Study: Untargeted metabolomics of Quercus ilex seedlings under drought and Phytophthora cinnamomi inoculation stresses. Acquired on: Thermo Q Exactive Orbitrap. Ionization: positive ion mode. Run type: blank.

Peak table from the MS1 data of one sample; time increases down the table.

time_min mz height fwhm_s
8.93 221.1172 2.5e5 5
8.93 688.3836 2.2e5 2
8.93 107.0008 2.1e5 8
8.94 283.1876 3.6e5 4
8.95 241.1769 5.7e5 3
8.95 267.1562 4.6e5 3
8.95 229.1795 2.1e5 5
8.96 398.3106 3.1e5 2
8.97 103.0752 1.1e6 4
8.97 116.9819 5.4e5 11
8.97 163.1324 2.5e5 5
8.99 308.1275 2.3e5 2
8.99 225.1456 8.8e5 4
9.00 203.1639 2.6e5 3
9.01 249.1821 1.1e6 3
9.01 452.8694 4.4e5 3
9.02 450.8725 2.9e5 2
9.02 454.8665 3.6e5 3
9.04 223.1662 4.0e5 25
9.05 241.1768 6.7e5 4
9.05 281.1720 2.8e5 3
9.07 288.2529 2.2e5 2
9.08 251.1976 3.7e5 24
9.08 259.1299 2.7e5 3
9.08 109.0639 2.5e5 23
9.08 267.1562 1.4e6 3
9.08 245.1743 5.1e5 3
9.09 116.9813 6.0e5 11
9.09 142.1588 4.6e5 8
9.09 272.2580 2.7e5 2
9.10 349.0596 2.9e5 2
9.12 269.1719 1.6e6 3
9.12 265.1769 5.1e5 6
9.12 283.2240 2.2e5 23
9.13 238.2161 3.7e5 3
9.13 243.1950 2.2e5 4
9.13 257.1510 3.7e5 3
9.14 331.1874 1.3e6 3
9.14 337.0744 4.9e5 19
9.14 291.1946 3.7e5 4
